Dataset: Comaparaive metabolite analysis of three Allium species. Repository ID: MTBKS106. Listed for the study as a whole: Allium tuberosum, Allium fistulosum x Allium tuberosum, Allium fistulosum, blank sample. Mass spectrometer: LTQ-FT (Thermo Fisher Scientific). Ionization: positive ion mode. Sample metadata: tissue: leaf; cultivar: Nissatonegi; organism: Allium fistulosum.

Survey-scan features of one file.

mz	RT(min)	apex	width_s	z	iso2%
397.045	34.55	2.9e4	16	-	-
821.219	34.55	2.8e4	35	-	-
1367.720	34.55	2.7e4	22	3	-
1123.678	34.55	2.7e4	46	-	-
1350.186	34.55	2.6e4	13	3	-
1026.575	34.55	2.5e4	11	-	-
1025.793	34.58	3.9e4	16	-	-
359.745	34.58	3.2e4	20	-	-
1013.537	34.58	2.9e4	24	-	-
376.032	34.58	2.6e4	84	-	-
1026.325	34.58	2.5e4	14	-	-
539.606	34.58	2.3e4	31	-	-
1352.423	34.58	2.0e4	29	-	-
241.068	34.58	1.7e4	29	-	-
1349.697	34.61	7.4e4	23	3	-
821.422	34.61	6.8e4	18	-	-
1012.787	34.61	4.9e4	23	-	-
142.097	34.61	3.4e4	11	-	-
1013.344	34.61	3.0e4	27	-	-
821.394	34.61	2.8e4	14	-	-
821.255	34.61	2.3e4	16	3	-
1012.865	34.61	2.0e4	13	2	-
1369.057	34.64	2.9e4	25	-	-
1026.472	34.64	1.4e4	20	-	-
818.444	34.67	2.7e4	15	-	-
1352.759	34.67	2.1e4	7	-	-
1013.038	34.70	5.2e4	21	-	-
1014.067	34.70	5.1e4	19	-	-
1013.289	34.70	4.0e4	20	-	-
249.206	34.70	3.3e4	105	-	-
820.835	34.70	2.9e4	21	-	-
1026.016	34.70	2.8e4	16	2	-
376.028	34.70	1.9e4	42	-	-
222.016	34.70	1.6e4	51	-	-
1352.089	34.73	6.1e4	25	-	-
264.090	34.73	5.9e4	54	-	-
810.399	34.76	8.7e4	144	-	-
242.074	34.76	6.0e4	22	-	-
283.100	34.76	3.4e4	112	-	-
610.294	34.76	3.3e4	35	-	-
480.157	34.76	3.2e4	51	-	-
359.749	34.76	3.0e4	40	-	-
578.311	34.76	1.9e4	11	-	-
1013.119	34.76	1.7e4	24	-	-
554.176	34.79	2.4e4	24	-	-
215.849	34.79	2.2e4	28	-	-
551.425	34.79	2.1e4	8	-	-
470.357	34.79	1.4e4	15	-	-
465.127	34.82	2.0e4	15	-	-
1022.802	34.82	1.7e4	11	-	-
810.380	34.86	4.1e4	31	2	-
228.196	34.89	6.2e4	17	-	-
539.613	34.92	2.1e4	17	-	-
382.029	34.92	1.9e4	19	-	-
821.400	34.92	1.7e4	11	-	-
357.068	34.95	3.5e4	24	-	-
610.068	34.98	1.7e4	20	-	-
489.037	35.01	3.2e4	60	-	-
810.952	35.04	2.6e4	32	-	-
342.068	35.04	2.3e4	11	-	-
559.215	35.07	9.6e4	11	-	-
243.071	35.07	6.6e4	155	-	-
325.042	35.07	5.8e4	11	-	-
933.315	35.07	2.8e4	11	-	-
142.097	35.07	2.6e4	24	-	-
579.118	35.07	2.4e4	85	-	-
539.629	35.07	2.1e4	11	-	-
536.049	35.07	1.7e4	28	-	-
377.041	35.10	5.6e4	9	-	-
242.074	35.10	4.7e4	11	-	-
653.137	35.16	1.9e4	13	-	-
540.939	35.20	2.2e4	8	-	-
283.104	35.20	2.0e4	44	-	-
534.052	35.23	8.6e4	304	-	-
315.096	35.23	4.6e4	10	-	-
415.018	35.23	2.6e4	148	-	-
609.070	35.23	2.4e4	103	-	-
389.116	35.26	2.3e4	78	-	-
818.915	35.26	1.7e4	22	-	-
243.072	35.29	5.8e4	11	-	-
347.085	35.29	3.0e4	32	-	-
608.072	35.35	6.1e4	133	-	-
535.052	35.35	2.4e4	57	-	-
265.090	35.35	1.4e4	20	-	-
534.061	35.35	1.4e4	14	-	-
378.039	35.39	3.9e4	46	-	-
810.374	35.39	3.8e4	46	-	-
378.029	35.42	2.1e4	30	-	-
380.022	35.42	1.4e4	61	-	-
1215.879	35.45	1.0e5	27	-	-
1201.399	35.45	4.6e4	20	-	-
969.309	35.45	2.1e4	20	-	-
610.305	35.45	1.9e4	103	-	-
1215.128	35.49	1.1e5	22	2	-
972.104	35.49	8.6e4	22	-	-
1214.877	35.49	5.6e4	16	-	-
359.745	35.49	2.9e4	29	-	-
969.511	35.49	2.7e4	16	-	-
973.106	35.52	9.9e4	22	-	-
1201.862	35.52	4.0e4	14	-	-
983.088	35.52	3.3e4	29	-	-
1215.334	35.52	2.8e4	14	-	-
1201.941	35.52	2.5e4	22	-	-
961.922	35.52	2.1e4	18	-	-
1215.087	35.52	2.0e4	20	2	-
382.029	35.52	1.8e4	21	-	-
1202.194	35.52	1.7e4	19	-	-
282.096	35.52	1.4e4	92	-	-
983.490	35.56	4.2e4	18	-	-
1201.611	35.56	2.8e4	12	-	-
182.985	35.56	1.9e4	16	-	-
1215.835	35.56	1.5e4	16	-	-
1216.083	35.56	1.4e4	12	-	-
264.090	35.59	6.2e4	24	-	-
142.097	35.59	3.4e4	72	-	-
283.100	35.59	2.9e4	32	-	-
242.077	35.59	2.6e4	46	-	-
972.731	35.59	1.4e4	14	-	-
973.307	35.63	5.2e4	22	-	-
315.089	35.63	3.6e4	66	-	-
309.047	35.63	3.5e4	11	-	-
315.098	35.63	2.1e4	22	-	-
223.064	35.66	7.6e4	36	-	-
377.041	35.66	6.5e4	38	-	-
1056.591	35.66	4.0e4	30	-	-
682.090	35.66	2.8e4	108	-	-
318.295	35.69	3.7e4	9	-	-
810.343	35.69	1.6e4	66	-	-
284.098	35.72	1.8e4	12	-	-
227.982	35.72	1.7e4	21	-	-
318.304	35.75	7.4e4	9	-	-
810.376	35.75	4.3e4	199	2	-
327.057	35.75	2.6e4	14	-	-
818.412	35.77	2.2e4	103	-	-
1202.110	35.77	1.7e4	15	-	-
223.064	35.86	3.3e4	11	-	-
464.130	35.86	3.3e4	122	-	-
779.542	35.86	1.5e4	18	-	-
537.149	35.90	4.9e4	78	-	-
818.913	35.90	2.0e4	22	-	-
1139.650	35.90	1.5e4	24	-	-
241.076	35.96	6.8e4	22	-	-
541.281	35.96	3.9e4	28	-	-
539.615	35.96	2.5e4	26	-	-
555.175	35.96	1.7e4	28	-	-
406.138	35.96	1.4e4	21	-	-
359.748	35.99	2.1e4	26	-	-
409.031	35.99	2.0e4	48	-	-
628.195	36.02	3.0e4	85	-	-
327.057	36.06	2.2e4	7	-	-
962.295	36.06	2.0e4	33	-	-
935.332	36.06	1.8e4	17	-	-
609.262	36.09	5.6e4	17	-	-
269.814	36.09	1.5e4	21	-	-
775.535	36.18	2.2e4	42	-	-
224.012	36.21	7.7e4	38	-	-
470.357	36.21	1.7e4	37	-	-
378.029	36.21	1.7e4	47	-	-
389.105	36.21	1.3e4	19	-	-
1132.738	36.24	2.5e4	23	1	-
609.240	36.24	1.4e4	39	-	-
463.137	36.27	1.6e4	20	-	-
224.186	36.27	1.4e4	17	-	-
694.401	36.31	6.5e4	8	-	-
659.364	36.31	5.7e4	8	-	-
374.094	36.31	2.9e4	8	-	-
142.097	36.31	2.7e4	21	-	-
1056.339	36.31	2.5e4	34	-	-
1031.473	36.31	2.5e4	12	-	-
869.491	36.34	8.3e4	10	1	-
1048.570	36.34	8.0e4	12	1	-
723.431	36.34	6.9e4	10	-	-
617.229	36.34	6.7e4	10	-	-
1131.468	36.34	5.7e4	12	1	-
591.241	36.34	3.4e4	10	-	-
778.538	36.34	2.7e4	49	-	-
465.127	36.34	2.5e4	86	-	-
563.249	36.34	2.4e4	8	-	-
519.139	36.34	1.5e4	20	-	-
380.026	36.34	1.3e4	29	-	-
1031.515	36.38	9.1e4	14	1	-
1058.503	36.38	5.5e4	8	2	-
249.206	36.38	5.3e4	25	-	-
555.762	36.38	3.7e4	10	-	-
397.310	36.38	2.8e4	8	-	-
885.486	36.38	2.7e4	8	-	-
382.029	36.38	2.2e4	53	-	-
1031.598	36.38	1.5e4	10	-	-
266.232	36.41	5.5e4	25	-	-
610.294	36.41	3.7e4	83	-	-
1017.527	36.41	2.7e4	8	-	-
297.082	36.41	2.5e4	76	-	-
578.311	36.41	2.5e4	20	-	-
568.427	36.41	1.8e4	41	-	-
537.149	36.45	4.7e4	34	-	-
551.425	36.48	2.5e4	42	-	-
464.135	36.48	1.4e4	10	-	-
559.215	36.51	8.8e4	13	-	-
342.068	36.51	7.1e4	7	-	-
325.042	36.51	3.8e4	9	-	-
554.176	36.51	2.7e4	68	-	-
933.314	36.51	2.5e4	10	-	-
415.017	36.51	1.7e4	13	-	-
254.089	36.54	8.8e4	5	-	-
617.419	36.54	5.9e4	16	1	-
1495.727	36.56	2.3e4	21	-	-
253.077	36.62	6.3e4	5	-	-
142.097	36.62	2.5e4	21	-	-
294.112	36.68	4.8e4	12	-	-
378.025	36.68	3.4e4	12	-	-
315.086	36.68	3.4e4	66	-	-
861.311	36.68	3.0e4	10	-	-
380.036	36.68	2.5e4	19	-	-
811.375	36.68	1.8e4	33	-	-
762.209	36.70	6.0e4	8	-	-
505.178	36.70	5.6e4	8	-	-
1123.676	36.70	5.2e4	15	1	-
376.028	36.70	3.9e4	23	-	-
394.037	36.70	3.8e4	13	-	-
389.106	36.70	2.2e4	20	-	-
316.086	36.70	1.7e4	17	-	-
387.180	36.73	7.9e4	10	-	-
995.451	36.73	7.5e4	10	1	-
764.206	36.73	6.0e4	8	-	-
609.256	36.73	3.6e4	7	1	-
280.248	36.79	5.9e4	8	-	-
391.108	36.84	3.9e4	119	-	-
811.437	36.84	2.0e4	19	-	-
332.316	36.86	9.9e4	8	-	-
344.316	36.86	4.4e4	8	-	-
349.131	36.86	3.9e4	16	-	-
271.188	36.86	2.4e4	22	-	-
578.311	36.86	2.0e4	14	-	-
317.091	36.89	5.7e4	11	-	-
280.248	36.91	7.1e4	16	-	-
415.018	36.91	2.0e4	9	-	-
266.235	36.94	3.4e4	9	-	-
558.585	36.94	2.3e4	19	3	-
249.208	36.94	2.1e4	11	-	-
224.012	36.97	7.2e4	35	-	-
1056.591	36.97	3.5e4	17	-	-
552.428	36.97	1.7e4	16	-	-
463.138	36.97	1.4e4	18	-	-
378.039	36.99	4.2e4	37	-	-
610.294	36.99	3.4e4	17	-	-
1106.046	36.99	2.2e4	13	-	-
568.428	36.99	2.2e4	12	-	-
677.374	37.02	9.8e4	10	1	-
812.419	37.02	2.4e4	24	-	-
810.844	37.02	1.4e4	19	-	-
518.324	37.08	9.0e4	10	-	-
541.281	37.08	3.2e4	42	-	-
554.176	37.08	2.5e4	19	-	-
415.321	37.18	1.1e5	12	1	-
833.470	37.18	8.5e4	12	1	-
1042.481	37.18	5.9e4	12	2	-
376.042	37.18	4.8e4	41	-	-
568.278	37.18	4.4e4	15	2	-
575.266	37.18	4.3e4	15	2	-
619.246	37.18	4.1e4	12	-	-
729.290	37.18	3.8e4	12	-	-
376.032	37.18	3.7e4	107	-	-
721.418	37.18	3.5e4	12	-	-
1161.610	37.18	3.2e4	8	-	-
692.281	37.18	3.1e4	12	2	-
1043.045	37.18	3.1e4	8	-	-
382.029	37.18	2.8e4	247	-	-
1034.524	37.18	2.6e4	10	-	-
870.474	37.18	2.6e4	12	-	-
389.105	37.18	2.5e4	17	-	-
673.077	37.18	2.3e4	15	-	-
867.475	37.18	2.3e4	17	-	-
555.750	37.22	1.1e5	15	2	-
577.374	37.22	5.9e4	12	-	-
1016.052	37.22	5.4e4	8	-	-
1114.465	37.22	5.2e4	15	-	-
480.157	37.22	4.4e4	82	-	-
1317.691	37.22	4.3e4	8	2	-
1042.012	37.22	4.3e4	10	-	-
554.176	37.22	3.8e4	24	-	-
1032.548	37.22	3.8e4	15	-	-
997.539	37.22	2.9e4	10	-	-
601.245	37.22	1.8e4	12	-	-
394.348	37.22	1.4e4	23	-	-
576.273	37.25	5.1e4	12	2	-
315.089	37.25	3.3e4	54	-	-
1033.536	37.25	2.3e4	10	-	-
609.240	37.25	1.6e4	35	-	-
338.109	37.25	1.6e4	18	-	-
142.097	37.28	2.9e4	16	-	-
673.328	37.28	2.4e4	12	-	-
599.401	37.28	1.6e4	12	-	-
609.311	37.32	2.2e4	24	-	-
380.037	37.32	1.9e4	21	-	-
470.357	37.32	1.6e4	61	-	-
617.420	37.35	9.3e4	14	1	-
297.082	37.35	3.2e4	62	-	-
1120.729	37.39	1.5e4	46	-	-
609.291	37.42	1.1e5	53	-	-
464.135	37.42	2.2e4	35	-	-
1101.734	37.42	1.5e4	14	-	-
810.934	37.45	4.3e4	74	-	-
463.137	37.45	1.5e4	18	-	-
315.096	37.55	6.2e4	41	-	-
811.437	37.55	1.8e4	29	-	-
224.012	37.61	7.0e4	86	-	-
810.883	37.61	3.3e4	13	-	-
315.087	37.61	3.3e4	32	-	-
489.036	37.64	2.8e4	44	-	-
142.097	37.64	2.5e4	13	-	-
559.254	37.64	2.1e4	19	-	-
962.545	37.64	1.6e4	11	-	-
518.324	37.67	7.4e4	11	-	-
378.039	37.67	4.2e4	64	-	-
682.090	37.67	3.5e4	66	-	-
578.311	37.67	2.7e4	48	-	-
613.165	37.67	1.8e4	15	-	-
380.036	37.67	1.6e4	30	-	-
224.012	37.80	6.7e4	11	-	-
1408.116	37.83	2.4e4	27	-	-
556.173	37.83	1.5e4	62	-	-
463.137	37.83	1.4e4	46	-	-
315.089	37.86	3.3e4	25	-	-
578.812	37.86	2.0e4	21	-	-
224.012	37.89	7.1e4	8	-	-
558.585	37.89	4.0e4	40	-	-
1408.787	37.89	1.6e4	44	-	-
1133.742	37.89	1.5e4	53	-	-
376.043	37.93	4.2e4	8	-	-
249.206	37.93	3.9e4	16	-	-
269.814	37.93	2.1e4	19	-	-
224.012	37.96	5.5e4	16	-	-
302.305	37.96	2.9e4	14	-	-
811.437	37.96	2.0e4	37	-	-
266.233	37.99	3.5e4	92	-	-
308.001	38.02	2.7e4	160	-	-
1408.452	38.02	2.6e4	14	-	-
962.545	38.02	2.0e4	25	-	-
539.611	38.02	2.0e4	44	-	-
380.022	38.02	1.8e4	38	-	-
142.098	38.06	2.5e4	14	-	-
539.620	38.06	2.2e4	60	-	-
359.747	38.06	2.2e4	45	-	-
962.293	38.06	2.1e4	12	-	-
359.742	38.06	1.6e4	17	-	-
1409.117	38.06	1.4e4	15	-	-
1139.651	38.09	2.2e4	41	-	-
811.386	38.09	1.9e4	64	-	-
683.089	38.09	1.4e4	10	-	-
309.998	38.12	2.4e4	41	-	-
317.095	38.12	1.5e4	17	-	-
613.165	38.12	1.5e4	18	-	-
540.612	38.15	8.8e4	177	-	-
568.428	38.15	2.6e4	66	-	-
962.043	38.15	1.9e4	31	-	-
345.282	38.15	1.3e4	74	-	-
541.281	38.18	3.6e4	33	-	-
539.146	38.18	1.8e4	58	-	-
315.096	38.22	6.5e4	33	-	-
1120.730	38.28	1.8e4	48	-	-
390.111	38.32	8.7e4	182	-	-
818.412	38.32	2.2e4	73	2	-
512.272	38.32	1.4e4	18	-	-
297.082	38.35	3.3e4	22	-	-
409.031	38.38	3.2e4	81	-	-
540.939	38.38	1.8e4	18	-	-
1118.687	38.38	1.7e4	35	-	-
1409.123	38.38	1.5e4	14	-	-
985.410	38.42	5.0e4	8	-	-
490.719	38.42	3.5e4	10	-	-
389.105	38.42	2.0e4	26	-	-
625.276	38.42	1.7e4	32	-	-
780.555	38.42	1.6e4	16	-	-
886.517	38.48	1.9e4	18	-	-
523.748	38.52	9.0e4	14	2	-
397.310	38.52	8.0e4	14	1	-
415.321	38.52	4.7e4	14	-	-
577.374	38.52	4.4e4	12	-	-
249.206	38.52	4.3e4	107	-	-
1010.441	38.52	3.6e4	12	-	-
869.511	38.52	3.6e4	15	1	-
309.998	38.52	2.8e4	51	-	-
869.531	38.52	1.8e4	12	-	-
870.446	38.52	1.6e4	12	-	-
896.450	38.55	8.3e4	10	2	-
969.415	38.55	7.9e4	14	1	-
376.042	38.55	4.8e4	22	-	-
1245.159	38.55	3.5e4	6	-	-
1183.575	38.55	2.7e4	9	1	-
1245.662	38.55	2.6e4	7	-	-
416.324	38.55	2.3e4	10	-	-
503.242	38.55	1.5e4	15	-	-
523.757	38.55	1.5e4	10	-	-
555.175	38.58	2.2e4	25	-	-
556.172	38.58	1.8e4	21	-	-
315.096	38.61	6.4e4	9	-	-
378.029	38.61	2.3e4	38	-	-
600.424	38.67	2.8e4	18	-	-
1408.118	38.69	2.3e4	20	-	-
391.109	38.72	5.9e4	92	-	-
